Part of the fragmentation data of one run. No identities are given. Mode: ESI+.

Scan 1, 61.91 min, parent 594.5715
> 10 %: m/z 276.2516; 397.2726; 492.1927; 536.3801; 563.8582; 576.6736; 577.7994; 581.2144

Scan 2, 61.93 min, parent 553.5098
> 10 %: m/z 497.3889
≤ 10 %: m/z 211.1946; 221.2633; 246.1435; 311.2764; 496.4895; 498.3886; 511.4060; 535.5165

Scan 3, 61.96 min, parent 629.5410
> 10 %: m/z 201.1605; 215.1760; 295.2378; 313.2480; 387.2838; 629.5399
≤ 10 %: m/z 159.1143; 173.1298; 187.1451; 331.2582

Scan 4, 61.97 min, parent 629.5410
> 10 %: m/z 269.2391; 271.2578; 288.2391; 341.3474; 342.3752; 377.2353; 537.7215; 555.5533; 573.6345; 611.8143

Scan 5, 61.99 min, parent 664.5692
> 10 %: m/z 311.2755; 552.4400; 608.6400; 622.8307; 646.7039; 647.3487
≤ 10 %: m/z 325.1959; 565.3869; 579.4794; 643.2429

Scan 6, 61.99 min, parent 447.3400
> 10 %: m/z 149.0210; 349.3603; 447.3351
≤ 10 %: m/z 113.0020; 113.0354; 135.1238; 186.8200; 330.8935; 372.7669; 435.6873

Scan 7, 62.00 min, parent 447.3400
> 10 %: m/z 320.3699; 349.3744; 406.3408; 417.7602; 429.4908
≤ 10 %: m/z 141.0240; 359.2685; 391.2580

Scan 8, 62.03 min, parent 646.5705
> 10 %: m/z 189.1609; 203.1760; 204.1791; 269.2220; 270.2252; 287.2322; 288.2356; 341.3000; 342.3033; 362.2717

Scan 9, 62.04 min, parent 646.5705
> 10 %: m/z 269.1554; 270.1539; 287.2517; 288.2846; 341.3309; 342.2990; 361.3178; 362.3495; 628.6648; 629.6271

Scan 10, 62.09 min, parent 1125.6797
> 10 %: m/z 899.6311; 955.5458; 1011.5630; 1067.5695
≤ 10 %: m/z 482.3137; 752.2234; 898.9807; 956.2838; 1012.4714; 1063.8481

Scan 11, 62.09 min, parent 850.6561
> 10 %: m/z 183.9695
≤ 10 %: m/z 425.2754; 508.6107; 548.2841; 564.5801; 566.4221; 632.7737; 791.6544; 832.5638; 841.1949

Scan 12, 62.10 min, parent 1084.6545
> 10 %: m/z 459.3123; 1011.7174; 1066.8619; 1067.7333
≤ 10 %: m/z 561.5227; 901.7406; 1025.7108; 1028.7180; 1071.7731; 1075.3580

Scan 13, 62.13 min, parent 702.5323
> 10 %: m/z 339.3725; 403.4764; 552.2778; 553.3250; 559.6356; 596.6645; 629.7727; 643.8453; 683.7252; 685.8201

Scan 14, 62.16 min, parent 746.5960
> 10 %: m/z 184.0789
≤ 10 %: m/z 185.0756; 478.6833; 503.4019; 508.5290; 712.5790; 714.3477; 728.9182; 732.4016; 736.6154

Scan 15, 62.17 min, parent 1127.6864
> 10 %: m/z 901.7078; 956.5106; 957.6912; 1012.8319; 1013.7319; 1068.8627; 1069.8344; 1110.0123
≤ 10 %: m/z 900.6544; 1068.0629

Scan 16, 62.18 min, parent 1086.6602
> 10 %: m/z 390.0757; 498.3721; 772.6747; 836.5072; 899.9388; 1026.9318; 1037.2181; 1054.5802; 1058.6533; 1069.8196

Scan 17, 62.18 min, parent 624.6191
> 10 %: m/z 266.2802; 284.2905; 340.3522; 606.6087
≤ 10 %: m/z 95.0843; 109.0996; 123.1151; 254.2810; 302.3008; 588.5977

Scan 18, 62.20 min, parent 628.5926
> 10 %: m/z 250.2492; 262.2490; 264.2645; 280.2594
≤ 10 %: m/z 95.0842; 252.2650; 282.2747; 610.5815; 628.5916

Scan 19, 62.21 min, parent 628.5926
> 10 %: m/z 262.2105; 264.2327; 598.5988; 610.6103
≤ 10 %: m/z 280.2069; 282.2172; 341.2680; 408.4966; 611.3358

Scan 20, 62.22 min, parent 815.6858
> 10 %: m/z 184.0309; 184.9952; 799.7441
≤ 10 %: m/z 186.0148; 634.6157; 758.6614

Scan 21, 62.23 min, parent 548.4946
> 10 %: m/z 107.0476; 149.0574
≤ 10 %: m/z 121.0636; 163.1089; 193.0098; 194.0140; 219.1699; 264.2660; 305.1329; 306.1356

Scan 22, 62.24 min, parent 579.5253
> 10 %: m/z 95.0843; 109.0997; 266.2803; 267.2836; 284.2907; 312.3213; 313.3250; 560.5667; 561.5706; 579.5227

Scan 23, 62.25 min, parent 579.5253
> 10 %: m/z 294.1937; 313.3870; 361.2810; 419.3497; 439.1910; 503.7006; 523.4639; 549.4727; 550.2361; 552.2772

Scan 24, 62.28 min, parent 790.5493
> 10 %: m/z 183.9731; 184.9621; 605.6105; 734.4417
≤ 10 %: m/z 610.8982; 647.8022; 649.7164; 666.9862; 692.8414; 735.4723

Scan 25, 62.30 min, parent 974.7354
> 10 %: m/z 631.6587; 632.6810; 650.9521; 956.7410
≤ 10 %: m/z 490.4282; 546.6992; 580.5646; 914.7920; 944.7981; 957.7761

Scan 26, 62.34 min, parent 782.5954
> 10 %: m/z 95.0842; 146.9795; 184.0704; 294.3118; 391.3148; 392.2869; 393.3307; 599.4875
≤ 10 %: m/z 109.0999; 419.3483

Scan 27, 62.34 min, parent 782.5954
> 10 %: m/z 392.2322; 599.5404; 723.5176; 764.5801
≤ 10 %: m/z 184.0071; 390.3450; 391.4012; 393.4585; 446.4469; 739.5096

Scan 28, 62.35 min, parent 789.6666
> 10 %: m/z 184.0395; 322.3074; 507.6136; 636.7948; 665.5183; 666.1313; 677.4320; 732.3256; 755.7299; 758.9603

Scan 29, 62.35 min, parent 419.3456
> 10 %: m/z 107.1283; 149.0391; 167.0481; 322.3698
≤ 10 %: m/z 123.0111; 289.3381; 345.3853

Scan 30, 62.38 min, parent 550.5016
> 10 %: m/z 495.2672
≤ 10 %: m/z 158.0571; 184.0272; 238.1720; 383.3851; 412.2193; 476.5584; 494.3399; 538.2973

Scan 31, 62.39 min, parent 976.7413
> 10 %: m/z 633.7069; 634.7097; 958.7771
≤ 10 %: m/z 632.7867; 651.5931; 652.7217; 796.8263; 814.8638; 956.7854; 959.6276

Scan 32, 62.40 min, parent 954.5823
> 10 %: m/z 264.2119; 612.6398; 630.5491; 878.9181; 894.8514; 918.6389; 933.0795; 935.8114; 936.7411; 945.0469

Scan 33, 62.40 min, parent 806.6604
> 10 %: m/z 184.0701; 264.2642; 278.2799; 282.2745
≤ 10 %: m/z 95.0842; 252.2643; 266.2798; 296.2902; 322.3425; 387.2832

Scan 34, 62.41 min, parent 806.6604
> 10 %: m/z 264.2250; 278.3378; 420.3218; 626.6738; 628.7417; 644.7155; 763.6351
≤ 10 %: m/z 492.5552; 747.5543; 788.7230

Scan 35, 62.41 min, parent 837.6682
> 10 %: m/z 146.9795; 654.6049; 778.5966
≤ 10 %: m/z 184.0704; 632.6238; 653.5842; 837.6716

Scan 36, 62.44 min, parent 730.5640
> 10 %: m/z 339.2843; 367.3152; 392.2867
≤ 10 %: m/z 95.0842; 121.0994; 135.1149; 184.0704; 265.2486; 294.3112; 364.2560

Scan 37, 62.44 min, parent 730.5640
> 10 %: m/z 339.4098; 364.3926; 392.4068; 559.2322; 607.6325; 669.4899; 670.5149; 675.2719; 711.8110; 712.6541

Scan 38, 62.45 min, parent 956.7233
> 10 %: m/z 252.2652; 264.2648; 282.2751
≤ 10 %: m/z 97.0272; 265.2691; 368.3836; 602.6146; 614.6143; 616.6302; 632.6249

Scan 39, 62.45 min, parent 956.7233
> 10 %: m/z 264.2548; 614.6891; 616.7007; 632.6659
≤ 10 %: m/z 282.2646; 368.4090; 602.7031; 615.4392; 633.4669; 794.6978

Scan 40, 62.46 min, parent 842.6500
> 10 %: m/z 184.0188; 544.1531; 783.4994; 824.8282
≤ 10 %: m/z 503.3220; 504.2436; 515.3188; 560.3734; 562.5887; 657.6412

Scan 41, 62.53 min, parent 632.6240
> 10 %: m/z 264.2198; 602.7600; 614.6690
≤ 10 %: m/z 265.2646; 266.2373; 282.2412; 341.3824; 342.3540; 368.3503; 615.5500

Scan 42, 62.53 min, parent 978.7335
> 10 %: m/z 374.3725; 402.3903; 637.7828; 697.5464; 725.7162; 791.6627; 796.8788; 855.7548; 920.6992; 960.7462

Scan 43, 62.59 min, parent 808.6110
> 10 %: m/z 95.0842; 121.0993; 146.9795; 184.0702; 264.2639; 294.3112; 363.2839; 392.2865; 417.3301; 749.5331

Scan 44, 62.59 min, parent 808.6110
> 10 %: m/z 392.2750; 417.4672; 446.3459; 625.5885; 628.7080; 749.5726; 790.7554
≤ 10 %: m/z 418.3568; 667.7006; 765.5930

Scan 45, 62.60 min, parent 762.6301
> 10 %: m/z 184.0023; 185.1338; 322.3997; 506.6942
≤ 10 %: m/z 294.3663; 296.1808; 342.3393; 552.7174; 617.8074; 726.6765

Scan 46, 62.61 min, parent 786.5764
> 10 %: m/z 183.9746; 727.6554
≤ 10 %: m/z 208.8482; 487.2198; 500.2156; 613.2557; 662.6306; 665.1509; 682.9595; 710.4502

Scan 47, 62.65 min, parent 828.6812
> 10 %: m/z 184.0587; 185.0163; 687.5553; 785.6047; 810.7971
≤ 10 %: m/z 545.5310; 547.3870; 576.5692; 591.8080; 769.6514

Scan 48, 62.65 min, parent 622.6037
> 10 %: m/z 256.2598; 266.2803; 284.2906; 604.5937
≤ 10 %: m/z 95.0843; 109.0997; 238.2494; 302.3009; 586.5833; 622.6041

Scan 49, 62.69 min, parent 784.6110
> 10 %: m/z 184.1036; 488.2478; 724.3809; 725.5533; 726.3073; 750.8755; 766.8835; 767.8619; 770.4639
≤ 10 %: m/z 697.8439

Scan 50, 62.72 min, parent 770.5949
> 10 %: m/z 146.9796; 184.0704; 565.5466; 711.5184; 770.5921
≤ 10 %: m/z 379.3151; 393.3306; 587.5275

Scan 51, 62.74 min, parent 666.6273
> 10 %: m/z 298.2599; 311.3031; 327.1847; 345.2827; 442.3187; 536.4426; 648.7737; 649.6175
≤ 10 %: m/z 384.1635; 624.4721

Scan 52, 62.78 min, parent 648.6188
> 10 %: m/z 252.2650; 264.2646; 282.2749; 300.2853; 630.6083; 648.6187
≤ 10 %: m/z 95.0843; 109.0997; 265.2672; 280.2595

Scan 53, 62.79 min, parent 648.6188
> 10 %: m/z 618.6760; 630.6647
≤ 10 %: m/z 247.2147; 264.2218; 265.2623; 282.2163; 342.2547; 384.3533; 426.3812; 631.4993

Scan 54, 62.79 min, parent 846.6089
> 10 %: m/z 146.9795; 164.0059; 184.0703; 663.5577; 705.5679; 787.5491
≤ 10 %: m/z 120.9642; 185.0740; 186.0746; 641.5761

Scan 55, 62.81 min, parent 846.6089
> 10 %: m/z 705.7045; 787.6508
≤ 10 %: m/z 480.5050; 492.5032; 504.0267; 723.7125; 776.6138; 788.8068; 803.7114; 828.7012

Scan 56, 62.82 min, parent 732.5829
> 10 %: m/z 482.2766; 510.8298; 648.4481; 675.2660; 676.2787; 677.2633
≤ 10 %: m/z 563.4399; 591.5283; 613.6063; 684.6960

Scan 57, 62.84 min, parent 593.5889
> 10 %: m/z 309.3221; 310.3056; 327.3319
≤ 10 %: m/z 593.5890

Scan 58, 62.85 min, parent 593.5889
> 10 %: m/z 309.3188; 310.2751; 327.3219
≤ 10 %: m/z 575.6146

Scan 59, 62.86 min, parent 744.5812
> 10 %: m/z 184.1173; 503.1877; 616.9069; 648.5969; 684.5901; 725.6910; 740.3177
≤ 10 %: m/z 402.1830; 504.2369; 505.5484

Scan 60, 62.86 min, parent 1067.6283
> 10 %: m/z 390.0293; 787.3172; 843.3807; 899.4424; 955.5050; 1011.5651
≤ 10 %: m/z 330.9576; 388.0248; 389.0295; 391.0348

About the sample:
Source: Homo sapiens
Mass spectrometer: LTQ Orbitrap Velos
Preparation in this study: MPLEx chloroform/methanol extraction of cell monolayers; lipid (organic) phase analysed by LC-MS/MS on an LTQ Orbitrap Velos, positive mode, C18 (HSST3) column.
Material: cultured lung cells, lipid extract
Treatment: pandemic H1N1 influenza virus (Cal04)
Extract: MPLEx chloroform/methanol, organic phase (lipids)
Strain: Calu-3
Method: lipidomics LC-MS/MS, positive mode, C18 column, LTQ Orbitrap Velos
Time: 48 h
Data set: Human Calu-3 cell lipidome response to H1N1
